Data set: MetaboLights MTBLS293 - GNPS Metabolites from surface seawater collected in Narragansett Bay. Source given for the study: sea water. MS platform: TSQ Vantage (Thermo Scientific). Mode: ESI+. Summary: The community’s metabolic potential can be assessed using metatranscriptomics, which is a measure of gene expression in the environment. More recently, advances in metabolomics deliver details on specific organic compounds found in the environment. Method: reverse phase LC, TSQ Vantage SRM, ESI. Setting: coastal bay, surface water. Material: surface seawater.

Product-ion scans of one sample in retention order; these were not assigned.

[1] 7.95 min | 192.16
(118.97,33)
(149.00,38)
(149.94,58)
(150.89,100)
(164.84,6)
(174.02,27)
(175.06,25)
(180.35,12)
(183.63,6)
(192.20,9)

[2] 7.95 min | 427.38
(128.93,25)
(268.98,100)
(286.27,8)
(287.11,43)
(377.95,5)
(380.98,5)
(383.30,5)
(391.23,10)
(409.30,11)
(417.97,11)

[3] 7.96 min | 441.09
(283.11,25)
(359.03,22)
(366.63,19)
(377.11,69)
(397.06,23)
(405.06,23)
(422.65,78)
(423.29,100)
(428.71,46)
(431.32,29)

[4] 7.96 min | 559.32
(402.79,24)
(437.85,34)
(466.88,33)
(470.23,100)
(505.75,22)
(523.00,32)
(536.60,20)
(541.17,78)
(541.85,28)
(550.74,23)

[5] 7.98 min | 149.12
(58.88,10)
(72.90,100)
(116.92,53)
(130.99,57)

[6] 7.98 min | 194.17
(99.85,5)
(135.05,30)
(149.11,49)
(152.02,5)
(152.90,100)
(158.94,4)
(165.98,7)
(170.79,4)
(176.94,5)
(194.05,17)

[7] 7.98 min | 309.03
(178.30,33)
(220.17,24)
(241.76,19)
(261.04,27)
(263.08,100)
(267.91,87)
(272.99,20)
(290.21,20)
(290.98,73)
(292.17,22)

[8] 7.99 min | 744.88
(263.21,58)
(527.11,84)
(563.25,29)
(584.48,33)
(622.47,31)
(691.75,100)
(723.34,42)
(725.06,46)
(726.08,47)
(726.70,43)

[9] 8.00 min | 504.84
(320.20,33)
(357.19,69)
(367.14,100)
(384.96,77)
(386.32,37)
(437.14,72)
(455.44,84)
(468.21,39)
(486.45,59)
(492.62,45)

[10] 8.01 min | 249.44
(192.97,9)
(198.17,8)
(203.06,100)
(203.92,22)
(204.99,16)
(207.05,56)
(213.10,12)
(220.84,39)
(231.20,21)
(232.11,9)

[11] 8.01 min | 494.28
(246.22,38)
(316.22,45)
(381.46,38)
(387.08,30)
(388.16,38)
(407.70,38)
(419.10,52)
(475.86,63)
(476.50,100)
(485.37,43)

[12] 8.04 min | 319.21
(170.99,100)
(247.59,11)
(258.97,6)
(266.16,5)
(277.16,12)
(277.86,17)
(283.17,5)
(301.15,21)
(313.33,33)
(319.17,8)
